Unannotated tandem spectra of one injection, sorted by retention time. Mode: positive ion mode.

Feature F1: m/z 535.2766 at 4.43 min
148.007 (47%)
201.167 (26%)
227.172 (28%)
253.192 (35%)
337.250 (33%)
367.297 (76%)
385.305 (100%)
386.310 (26%)
395.255 (33%)
398.314 (29%)
399.328 (78%)
400.334 (36%)
403.322 (42%)
413.271 (33%)
417.324 (41%)
462.258 (52%)
463.278 (26%)
464.273 (30%)
484.249 (56%)
496.298 (26%)
502.259 (48%)
520.253 (48%)

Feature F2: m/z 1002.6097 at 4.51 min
339.267 (2%)
464.281 (100%)
465.284 (33%)
466.282 (10%)
482.291 (14%)
483.295 (5%)
500.301 (3%)

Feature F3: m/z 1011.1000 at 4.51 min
462.268 (13%)
464.282 (100%)
465.286 (33%)
466.281 (13%)
480.276 (10%)
481.279 (3%)
482.294 (47%)
483.294 (16%)
484.297 (5%)
486.268 (4%)
498.286 (10%)
499.292 (3%)
500.300 (19%)
501.304 (5%)
504.274 (8%)
505.282 (3%)
516.295 (7%)
522.285 (91%)
523.290 (30%)
524.286 (9%)
999.600 (9%)
1000.605 (5%)

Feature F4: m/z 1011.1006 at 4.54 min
462.267 (11%)
464.174 (4%)
464.281 (100%)
465.286 (33%)
466.282 (7%)
480.278 (9%)
482.292 (40%)
483.294 (15%)
484.296 (4%)
486.265 (3%)
498.285 (8%)
500.304 (16%)
501.304 (5%)
504.274 (10%)
505.266 (3%)
516.300 (5%)
522.285 (91%)
523.289 (30%)
524.286 (8%)
999.604 (10%)
1000.616 (6%)
1001.608 (3%)

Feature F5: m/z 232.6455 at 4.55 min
95.084 (11%)
107.087 (19%)
108.014 (18%)
119.086 (19%)
126.024 (100%)
131.088 (13%)
133.105 (15%)
143.087 (10%)
145.107 (23%)
147.116 (20%)
157.102 (9%)
159.121 (36%)
161.137 (15%)
171.116 (8%)
173.135 (29%)
175.149 (11%)
177.131 (9%)
185.135 (13%)
186.139 (9%)
201.163 (17%)
211.153 (9%)
213.166 (8%)

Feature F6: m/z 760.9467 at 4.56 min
148.005 (3%)
208.066 (2%)
339.265 (4%)
462.266 (7%)
463.265 (2%)
464.281 (100%)
465.286 (29%)
466.286 (8%)
467.282 (2%)
482.291 (12%)
483.295 (4%)
486.263 (22%)
487.268 (7%)
488.270 (3%)
500.297 (2%)
504.273 (24%)
505.278 (7%)
506.274 (2%)
522.285 (59%)
523.288 (18%)
524.283 (7%)

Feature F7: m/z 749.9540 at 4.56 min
201.165 (2%)
208.067 (2%)
339.265 (3%)
464.281 (100%)
465.285 (29%)
466.284 (9%)
467.287 (2%)
482.292 (11%)
483.291 (3%)
500.305 (2%)

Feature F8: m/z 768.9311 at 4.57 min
175.149 (3%)
208.063 (4%)
215.177 (3%)
321.257 (2%)
339.268 (5%)
462.262 (3%)
464.165 (3%)
464.281 (100%)
465.215 (3%)
465.282 (32%)
466.277 (10%)
482.297 (8%)
483.289 (3%)
486.263 (8%)
502.225 (7%)
503.250 (2%)
504.277 (8%)
505.267 (2%)
506.283 (2%)
522.287 (22%)
523.283 (6%)
538.283 (3%)

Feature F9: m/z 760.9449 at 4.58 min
148.008 (4%)
339.266 (3%)
462.270 (6%)
463.272 (3%)
464.147 (2%)
464.281 (100%)
465.284 (31%)
466.277 (10%)
467.288 (3%)
480.276 (2%)
482.293 (14%)
483.299 (4%)
486.262 (24%)
487.268 (9%)
488.271 (3%)
500.302 (3%)
504.274 (25%)
505.274 (8%)
506.274 (3%)
522.285 (59%)
523.286 (19%)
524.287 (6%)

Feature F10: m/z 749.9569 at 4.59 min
201.164 (3%)
339.267 (4%)
464.282 (100%)
465.286 (31%)
466.283 (10%)
482.293 (11%)
483.296 (4%)

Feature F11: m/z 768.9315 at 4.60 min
201.166 (4%)
288.122 (3%)
339.268 (9%)
354.168 (3%)
382.199 (2%)
462.272 (2%)
464.280 (100%)
465.284 (29%)
466.285 (13%)
467.284 (3%)
482.288 (6%)
483.286 (4%)
486.262 (9%)
487.268 (4%)
502.228 (6%)
503.237 (2%)
504.267 (8%)
522.282 (25%)
523.287 (6%)
524.288 (2%)
538.292 (3%)
544.269 (3%)

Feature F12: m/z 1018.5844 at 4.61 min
462.265 (32%)
463.266 (8%)
464.280 (100%)
465.284 (29%)
466.284 (9%)
480.275 (24%)
481.279 (9%)
482.292 (37%)
483.290 (10%)
484.286 (3%)
498.290 (20%)
499.287 (7%)
500.297 (14%)
501.308 (4%)
504.271 (6%)
516.297 (12%)
522.285 (71%)
523.291 (14%)
544.268 (5%)
965.522 (3%)
999.608 (3%)
1015.591 (4%)

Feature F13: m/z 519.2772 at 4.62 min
126.023 (6%)
148.007 (63%)
149.135 (4%)
175.151 (7%)
201.164 (16%)
208.064 (11%)
215.180 (9%)
321.249 (6%)
337.249 (12%)
338.256 (6%)
339.265 (13%)
361.251 (5%)
462.266 (12%)
463.265 (9%)
464.281 (64%)
465.288 (19%)
466.284 (7%)
486.263 (100%)
487.271 (9%)
502.233 (24%)
503.226 (8%)
504.273 (23%)

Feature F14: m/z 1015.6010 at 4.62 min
337.252 (6%)
339.266 (4%)
462.265 (39%)
463.268 (11%)
464.282 (100%)
465.285 (36%)
466.280 (14%)
467.285 (3%)
480.275 (15%)
481.283 (4%)
482.291 (15%)
483.293 (8%)
486.266 (8%)
487.266 (4%)
498.288 (11%)
500.299 (4%)
504.274 (10%)
505.282 (4%)
522.284 (30%)
523.288 (12%)
524.283 (6%)
965.512 (5%)

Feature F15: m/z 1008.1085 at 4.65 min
462.264 (8%)
464.283 (100%)
465.286 (33%)
466.283 (16%)
467.277 (6%)
468.280 (3%)
480.274 (7%)
482.291 (45%)
483.299 (13%)
484.294 (6%)
486.275 (3%)
498.290 (7%)
499.293 (3%)
500.303 (18%)
501.308 (6%)
504.273 (8%)
516.299 (6%)
522.286 (91%)
523.287 (27%)
524.290 (4%)
999.608 (10%)
1000.608 (6%)

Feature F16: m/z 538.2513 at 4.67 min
148.008 (11%)
231.130 (2%)
395.264 (2%)
396.255 (3%)
413.266 (4%)
460.048 (2%)
461.312 (3%)
464.273 (2%)
473.332 (2%)
484.245 (2%)
485.272 (2%)
486.271 (2%)
502.235 (10%)
503.227 (4%)
504.252 (2%)
520.130 (3%)
520.230 (15%)
521.248 (6%)
522.055 (2%)
522.191 (2%)
522.240 (3%)
538.251 (100%)

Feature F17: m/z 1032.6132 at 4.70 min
399.325 (11%)
400.324 (4%)
417.335 (15%)
418.338 (5%)
464.281 (100%)
465.285 (30%)
466.283 (8%)
482.291 (20%)
483.298 (6%)
497.293 (4%)
500.303 (7%)
501.307 (3%)

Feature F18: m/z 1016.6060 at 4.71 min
399.326 (9%)
400.327 (5%)
409.304 (8%)
417.333 (13%)
427.312 (6%)
462.238 (7%)
462.269 (11%)
463.270 (10%)
463.346 (5%)
464.281 (100%)
465.291 (25%)
466.282 (13%)
479.286 (9%)
480.273 (13%)
482.295 (42%)
483.294 (11%)
484.286 (8%)
498.292 (17%)
499.293 (7%)
500.310 (20%)
501.306 (8%)
516.300 (9%)

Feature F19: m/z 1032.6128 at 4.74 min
339.268 (2%)
399.325 (12%)
400.332 (4%)
417.334 (15%)
418.336 (5%)
464.282 (100%)
465.285 (29%)
466.279 (8%)
479.285 (2%)
482.291 (22%)
483.294 (6%)
497.294 (5%)
500.303 (6%)

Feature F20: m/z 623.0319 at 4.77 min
269.936 (5%)
287.948 (5%)
289.944 (8%)
291.939 (4%)
329.958 (4%)
331.953 (12%)
351.958 (10%)
353.958 (4%)
373.964 (5%)
393.969 (23%)
413.977 (16%)
415.972 (14%)
455.986 (20%)
457.983 (7%)
475.993 (24%)
477.989 (39%)
478.986 (5%)
540.006 (100%)
541.009 (11%)
558.016 (34%)
559.020 (4%)
623.031 (91%)

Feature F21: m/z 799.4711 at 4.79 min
381.315 (4%)
399.323 (82%)
400.328 (24%)
401.326 (4%)
417.335 (100%)
418.339 (30%)
419.334 (6%)
435.348 (4%)
436.348 (2%)
464.283 (2%)
475.333 (3%)
479.281 (23%)
480.284 (7%)
497.291 (36%)
498.294 (13%)
499.279 (2%)
499.302 (3%)
515.297 (5%)
533.320 (5%)

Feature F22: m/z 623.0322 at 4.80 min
269.938 (5%)
289.945 (8%)
290.929 (5%)
291.941 (5%)
329.957 (4%)
331.953 (13%)
333.949 (4%)
351.961 (8%)
353.954 (5%)
393.970 (22%)
395.967 (5%)
413.978 (17%)
415.971 (15%)
455.989 (23%)
457.982 (6%)
475.993 (23%)
477.990 (40%)
478.990 (5%)
540.006 (100%)
541.006 (14%)
558.016 (34%)
623.033 (97%)

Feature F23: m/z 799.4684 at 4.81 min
253.197 (3%)
381.308 (6%)
399.324 (81%)
400.264 (2%)
400.328 (26%)
401.334 (4%)
417.336 (100%)
418.338 (33%)
419.338 (6%)
435.346 (4%)
462.269 (3%)
464.279 (3%)
479.283 (27%)
480.285 (10%)
481.286 (4%)
497.291 (35%)
498.293 (17%)
499.294 (4%)
515.308 (5%)
516.297 (3%)
533.317 (5%)
534.322 (2%)

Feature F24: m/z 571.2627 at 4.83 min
159.119 (2%)
175.118 (1%)
183.109 (2%)
231.215 (1%)
237.165 (1%)
457.324 (4%)
473.291 (3%)
474.299 (2%)
475.334 (11%)
476.351 (2%)
489.317 (4%)
490.360 (1%)
491.298 (2%)
492.292 (1%)
517.176 (3%)
517.220 (2%)
535.238 (4%)
536.233 (2%)
553.247 (15%)
554.248 (6%)
555.251 (2%)
571.262 (100%)

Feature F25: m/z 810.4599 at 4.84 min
381.302 (8%)
399.319 (56%)
400.323 (30%)
417.240 (11%)
417.335 (77%)
418.339 (40%)
457.333 (58%)
458.337 (14%)
462.262 (15%)
464.294 (10%)
470.376 (9%)
475.339 (100%)
476.344 (41%)
479.285 (45%)
480.296 (12%)
497.296 (61%)
498.298 (19%)
538.279 (8%)
555.177 (8%)
555.292 (33%)
556.307 (21%)
577.271 (9%)

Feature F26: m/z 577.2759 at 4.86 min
142.943 (11%)
147.997 (1%)
227.176 (2%)
255.202 (2%)
457.323 (4%)
458.332 (3%)
461.299 (5%)
475.341 (3%)
504.288 (1%)
504.321 (3%)
520.218 (2%)
526.247 (2%)
526.290 (2%)
538.248 (6%)
539.266 (2%)
541.237 (2%)
553.251 (1%)
555.249 (1%)
556.227 (1%)
571.257 (3%)
575.262 (4%)
577.277 (100%)

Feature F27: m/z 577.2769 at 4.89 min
142.941 (13%)
145.104 (4%)
147.986 (3%)
148.006 (15%)
175.156 (2%)
213.163 (3%)
380.305 (3%)
399.289 (3%)
457.337 (4%)
504.289 (4%)
505.308 (5%)
525.202 (2%)
526.300 (14%)
538.235 (7%)
539.256 (3%)
542.301 (3%)
544.312 (3%)
562.317 (3%)
572.259 (2%)
574.229 (2%)
575.257 (7%)
577.278 (100%)

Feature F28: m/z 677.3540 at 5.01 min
113.073 (4%)
131.054 (3%)
204.193 (3%)
365.315 (3%)
483.295 (24%)
484.292 (3%)
484.324 (3%)
501.255 (15%)
501.321 (100%)
501.772 (3%)
502.316 (11%)
503.321 (4%)
541.260 (3%)
560.266 (7%)
616.315 (4%)
630.275 (7%)
631.261 (4%)
632.258 (3%)
677.353 (5%)

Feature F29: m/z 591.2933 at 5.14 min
142.942 (39%)
144.935 (3%)
160.958 (3%)
185.168 (5%)
209.130 (4%)
294.221 (3%)
363.304 (7%)
377.317 (3%)
380.192 (3%)
399.343 (4%)
471.347 (11%)
472.345 (3%)
528.272 (3%)
539.258 (3%)
591.293 (100%)

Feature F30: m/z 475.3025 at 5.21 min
100.998 (2%)
119.091 (1%)
131.084 (1%)
145.096 (2%)
157.113 (1%)
159.113 (1%)
186.042 (1%)
197.137 (3%)
215.150 (1%)
225.171 (2%)
226.176 (1%)
296.240 (2%)
339.217 (2%)
387.244 (5%)
399.239 (1%)
430.323 (2%)
441.289 (2%)
473.287 (13%)
475.301 (100%)

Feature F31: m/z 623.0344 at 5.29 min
125.994 (5%)
287.951 (6%)
289.945 (10%)
290.929 (6%)
291.938 (5%)
331.953 (18%)
351.961 (11%)
353.956 (8%)
373.970 (5%)
393.968 (26%)
413.978 (15%)
415.975 (19%)
455.987 (26%)
457.980 (7%)
475.994 (26%)
477.990 (45%)
478.986 (7%)
540.006 (100%)
541.003 (12%)
558.018 (40%)
559.019 (6%)
623.032 (97%)

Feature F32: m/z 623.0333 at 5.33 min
269.939 (5%)
289.938 (8%)
329.960 (6%)
331.952 (13%)
349.962 (5%)
351.961 (10%)
352.948 (7%)
373.964 (7%)
393.974 (18%)
395.961 (5%)
413.977 (16%)
415.971 (17%)
455.987 (22%)
457.986 (6%)
475.994 (24%)
477.988 (43%)
478.990 (7%)
540.006 (100%)
541.002 (14%)
558.019 (38%)
559.019 (5%)
623.033 (97%)

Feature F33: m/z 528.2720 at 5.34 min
126.031 (8%)
147.110 (5%)
148.007 (10%)
149.126 (5%)
185.117 (7%)
187.152 (7%)
208.176 (5%)
213.168 (10%)
220.167 (5%)
239.149 (5%)
367.226 (5%)
381.308 (6%)
479.267 (5%)
528.271 (100%)

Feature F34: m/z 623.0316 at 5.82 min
287.946 (5%)
289.944 (10%)
291.940 (8%)
331.953 (11%)
333.953 (7%)
351.963 (8%)
373.968 (6%)
391.981 (5%)
393.970 (27%)
395.962 (5%)
413.976 (13%)
415.971 (16%)
416.971 (5%)
455.986 (23%)
457.985 (10%)
475.991 (21%)
477.986 (37%)
540.002 (97%)
541.015 (8%)
558.017 (32%)
559.016 (5%)
623.030 (100%)

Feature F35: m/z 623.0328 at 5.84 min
289.943 (7%)
290.926 (8%)
311.950 (4%)
329.955 (5%)
331.951 (12%)
351.958 (9%)
353.960 (8%)
393.969 (21%)
395.966 (5%)
413.977 (15%)
415.971 (19%)
455.985 (26%)
457.981 (7%)
475.992 (23%)
477.991 (35%)
478.995 (5%)
539.917 (8%)
540.004 (100%)
541.017 (9%)
558.017 (34%)
559.012 (4%)
623.034 (86%)

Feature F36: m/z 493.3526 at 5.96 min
98.985 (2%)
104.110 (17%)
107.082 (3%)
125.006 (10%)
131.090 (3%)
145.102 (2%)
147.113 (2%)
157.102 (7%)
173.123 (4%)
183.119 (3%)
184.075 (100%)
185.081 (3%)
185.141 (3%)
186.136 (3%)
187.150 (2%)
258.112 (4%)
313.255 (5%)
478.333 (5%)

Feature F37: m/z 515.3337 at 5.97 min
104.114 (6%)
126.023 (5%)
147.119 (3%)
185.137 (4%)
201.164 (3%)
208.062 (5%)
209.123 (4%)
213.162 (4%)
227.146 (6%)
248.092 (7%)
276.126 (3%)
295.200 (3%)
295.255 (3%)
319.243 (8%)
337.253 (13%)
338.245 (3%)
459.211 (4%)
459.247 (9%)
462.269 (14%)
463.269 (3%)
464.279 (5%)
515.333 (100%)

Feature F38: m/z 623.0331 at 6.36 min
125.996 (5%)
247.932 (5%)
274.933 (4%)
289.941 (7%)
329.957 (5%)
331.955 (18%)
333.954 (7%)
351.962 (10%)
353.958 (5%)
373.961 (6%)
393.971 (24%)
413.977 (16%)
415.971 (21%)
455.985 (22%)
457.990 (7%)
475.992 (22%)
477.989 (36%)
478.983 (6%)
540.007 (100%)
541.003 (13%)
558.016 (33%)
623.029 (84%)

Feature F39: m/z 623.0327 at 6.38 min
204.972 (7%)
247.935 (5%)
269.938 (6%)
287.944 (6%)
289.946 (8%)
290.925 (6%)
291.941 (7%)
331.951 (15%)
351.958 (10%)
373.965 (6%)
393.966 (26%)
413.977 (16%)
415.972 (20%)
455.986 (25%)
457.985 (9%)
475.990 (23%)
477.988 (46%)
478.988 (6%)
540.005 (100%)
541.009 (11%)
558.016 (40%)
623.032 (82%)

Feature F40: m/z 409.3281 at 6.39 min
135.003 (6%)
174.978 (4%)
184.077 (6%)
200.140 (4%)
225.026 (5%)
339.209 (6%)
409.330 (100%)

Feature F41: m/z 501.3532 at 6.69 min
121.005 (4%)
147.093 (4%)
161.093 (5%)
184.074 (8%)
208.059 (5%)
215.176 (7%)
226.955 (4%)
243.168 (4%)
248.906 (4%)
501.357 (100%)

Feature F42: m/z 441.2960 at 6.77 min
184.069 (1%)
406.841 (1%)
441.295 (100%)

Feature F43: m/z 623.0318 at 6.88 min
204.974 (9%)
274.933 (7%)
287.949 (6%)
289.948 (7%)
311.951 (6%)
329.959 (6%)
331.953 (13%)
333.948 (7%)
351.962 (7%)
373.964 (5%)
393.969 (23%)
413.977 (16%)
415.973 (11%)
455.985 (15%)
457.986 (5%)
475.991 (27%)
477.989 (36%)
478.977 (5%)
540.006 (100%)
541.004 (14%)
558.018 (33%)
623.031 (97%)

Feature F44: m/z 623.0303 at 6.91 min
287.942 (5%)
289.941 (7%)
290.931 (5%)
331.953 (13%)
351.965 (8%)
352.930 (5%)
353.958 (6%)
371.965 (4%)
373.971 (5%)
393.970 (21%)
395.964 (7%)
413.978 (12%)
415.974 (12%)
455.981 (19%)
457.988 (5%)
475.994 (21%)
477.989 (36%)
478.988 (5%)
540.005 (100%)
541.011 (13%)
558.014 (33%)
623.033 (87%)

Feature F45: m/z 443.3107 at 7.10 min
185.094 (5%)
197.925 (5%)
205.075 (5%)
293.066 (5%)
373.163 (4%)
373.200 (13%)
373.225 (9%)
374.252 (5%)
443.313 (100%)

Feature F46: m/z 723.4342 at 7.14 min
132.966 (2%)
146.978 (3%)
184.073 (49%)
185.084 (4%)
204.088 (3%)
331.215 (3%)
367.207 (3%)
368.196 (3%)
369.297 (3%)
373.207 (100%)
374.134 (3%)
374.203 (23%)
375.227 (4%)
542.480 (8%)
543.457 (3%)
666.422 (2%)
666.481 (4%)
667.470 (3%)

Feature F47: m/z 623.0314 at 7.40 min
245.941 (5%)
267.944 (6%)
269.934 (6%)
287.947 (7%)
289.948 (6%)
291.939 (6%)
311.954 (6%)
331.945 (9%)
351.956 (12%)
393.967 (22%)
413.972 (20%)
415.974 (14%)
455.986 (29%)
457.989 (5%)
475.994 (24%)
477.986 (44%)
478.988 (7%)
539.889 (6%)
540.006 (100%)
540.996 (11%)
558.015 (38%)
623.034 (87%)

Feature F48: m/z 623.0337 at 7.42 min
167.999 (6%)
269.933 (7%)
287.944 (6%)
289.946 (8%)
331.956 (14%)
333.951 (6%)
351.965 (19%)
352.946 (7%)
353.954 (11%)
373.964 (8%)
393.972 (31%)
413.978 (15%)
415.966 (14%)
455.984 (24%)
457.985 (6%)
475.990 (29%)
477.981 (42%)
478.981 (8%)
540.005 (100%)
541.005 (16%)
558.016 (38%)
623.033 (78%)

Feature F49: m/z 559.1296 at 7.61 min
216.923 (5%)
220.897 (5%)
225.084 (5%)
226.950 (7%)
230.917 (5%)
240.101 (5%)
559.126 (100%)

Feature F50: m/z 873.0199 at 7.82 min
138.055 (6%)
144.060 (6%)
168.067 (4%)
184.073 (32%)
185.078 (4%)
186.047 (8%)
186.078 (31%)
187.078 (4%)
204.027 (4%)
204.088 (100%)
205.089 (11%)
222.098 (5%)
226.953 (5%)
264.267 (7%)
270.983 (4%)
366.135 (11%)
407.163 (7%)
630.627 (6%)
631.625 (8%)
806.552 (7%)
814.569 (5%)
870.551 (4%)

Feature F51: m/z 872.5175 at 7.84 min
126.056 (6%)
138.061 (3%)
144.069 (6%)
168.068 (5%)
184.037 (9%)
184.072 (38%)
186.078 (14%)
187.074 (3%)
204.087 (100%)
205.092 (8%)
264.227 (5%)
264.262 (8%)
265.264 (3%)
366.142 (8%)
407.097 (5%)
407.168 (11%)
408.155 (4%)
630.609 (5%)
631.618 (3%)
806.556 (3%)
814.508 (3%)
814.582 (3%)

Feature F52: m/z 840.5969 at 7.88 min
146.985 (26%)
184.076 (100%)
185.068 (9%)
186.080 (8%)
200.955 (6%)
204.085 (5%)
226.959 (19%)
597.494 (5%)
635.493 (5%)
636.490 (5%)
654.618 (8%)
655.459 (5%)
655.613 (7%)
657.532 (13%)
658.523 (7%)
780.494 (5%)
780.544 (5%)
781.512 (20%)
782.477 (8%)
838.202 (7%)
838.517 (5%)
840.594 (15%)

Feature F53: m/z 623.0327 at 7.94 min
287.947 (6%)
289.944 (7%)
331.954 (14%)
351.954 (12%)
353.954 (7%)
354.945 (6%)
371.967 (7%)
373.962 (6%)
393.966 (24%)
395.972 (8%)
413.973 (12%)
415.976 (17%)
455.983 (21%)
457.978 (8%)
475.998 (23%)
477.992 (43%)
478.967 (7%)
540.010 (100%)
541.013 (17%)
558.023 (33%)
559.022 (7%)
623.030 (78%)

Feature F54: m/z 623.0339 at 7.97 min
125.995 (10%)
204.976 (7%)
269.944 (7%)
287.937 (8%)
290.925 (7%)
291.934 (7%)
331.951 (11%)
351.959 (14%)
373.962 (7%)
393.966 (36%)
395.964 (11%)
413.974 (21%)
415.973 (19%)
455.992 (22%)
475.997 (21%)
477.985 (32%)
478.978 (7%)
540.007 (100%)
541.011 (12%)
558.013 (31%)
559.011 (8%)
623.032 (94%)

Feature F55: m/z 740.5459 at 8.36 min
109.064 (3%)
146.987 (17%)
184.034 (7%)
184.076 (100%)
185.083 (3%)
200.951 (8%)
226.952 (3%)
327.093 (3%)
336.932 (3%)
388.857 (3%)
394.998 (3%)
424.738 (3%)
535.499 (10%)
536.494 (4%)
544.266 (4%)
557.479 (4%)
560.258 (3%)
681.469 (14%)
682.487 (5%)
683.469 (5%)
738.525 (3%)
740.551 (7%)

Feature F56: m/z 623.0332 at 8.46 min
168.004 (6%)
268.986 (7%)
287.952 (8%)
289.944 (10%)
329.960 (9%)
331.949 (17%)
349.955 (8%)
351.963 (19%)
353.946 (8%)
393.974 (20%)
413.964 (11%)
414.985 (6%)
415.974 (15%)
455.982 (27%)
457.986 (7%)
475.988 (23%)
477.982 (29%)
539.911 (7%)
540.007 (100%)
541.007 (17%)
558.018 (37%)
623.033 (96%)

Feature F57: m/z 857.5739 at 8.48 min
146.983 (25%)
158.968 (5%)
184.034 (12%)
184.075 (100%)
185.083 (4%)
200.958 (9%)
216.917 (5%)
226.960 (6%)
270.961 (5%)
320.861 (4%)
325.002 (6%)
673.395 (5%)
673.426 (7%)
673.495 (12%)
673.526 (18%)
674.510 (20%)
675.532 (8%)
676.517 (4%)
797.524 (9%)
798.496 (6%)
799.542 (5%)
857.582 (6%)

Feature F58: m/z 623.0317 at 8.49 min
226.953 (7%)
287.945 (8%)
289.938 (14%)
291.935 (9%)
309.957 (7%)
331.956 (26%)
333.952 (10%)
349.969 (8%)
351.960 (21%)
353.948 (7%)
393.972 (19%)
413.970 (14%)
414.958 (8%)
415.975 (20%)
416.956 (8%)
455.983 (29%)
475.997 (23%)
477.991 (37%)
540.007 (100%)
541.006 (16%)
558.020 (26%)
623.035 (87%)

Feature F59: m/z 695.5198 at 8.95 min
158.970 (8%)
174.943 (4%)
184.074 (9%)
184.885 (5%)
200.954 (5%)
216.924 (8%)
218.921 (6%)
226.945 (14%)
284.923 (4%)
355.085 (4%)
439.192 (3%)
560.265 (6%)
693.448 (4%)
695.522 (100%)

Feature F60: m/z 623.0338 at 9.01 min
158.969 (22%)
216.928 (36%)
226.954 (41%)
311.279 (12%)
311.952 (10%)
329.969 (11%)
332.953 (16%)
336.949 (10%)
340.357 (16%)
391.971 (12%)
393.959 (18%)
393.985 (16%)
413.974 (19%)
415.977 (15%)
455.988 (22%)
476.010 (21%)
477.940 (11%)
477.993 (56%)
540.006 (100%)
540.999 (19%)
558.021 (34%)
623.035 (100%)

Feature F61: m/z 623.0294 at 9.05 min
125.993 (12%)
158.961 (11%)
184.975 (10%)
216.922 (25%)
226.956 (39%)
287.946 (19%)
289.938 (20%)
331.946 (16%)
340.361 (13%)
353.953 (12%)
393.976 (23%)
395.973 (11%)
413.974 (19%)
415.966 (25%)
455.985 (27%)
475.958 (11%)
475.992 (21%)
477.989 (42%)
540.007 (100%)
557.967 (14%)
558.014 (30%)
623.035 (78%)

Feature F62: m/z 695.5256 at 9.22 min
158.967 (10%)
184.885 (7%)
216.922 (15%)
218.906 (5%)
226.937 (7%)
226.959 (22%)
286.995 (5%)
289.802 (5%)
353.727 (4%)
359.120 (5%)
560.267 (4%)
693.438 (5%)
695.520 (100%)

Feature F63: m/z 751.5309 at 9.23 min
134.980 (4%)
158.966 (17%)
183.025 (4%)
184.073 (6%)
200.963 (7%)
216.892 (8%)
216.927 (14%)
226.933 (7%)
226.955 (12%)
227.956 (7%)
608.946 (5%)
751.521 (100%)

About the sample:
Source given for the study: animalia
Instrument: maXis
Preparation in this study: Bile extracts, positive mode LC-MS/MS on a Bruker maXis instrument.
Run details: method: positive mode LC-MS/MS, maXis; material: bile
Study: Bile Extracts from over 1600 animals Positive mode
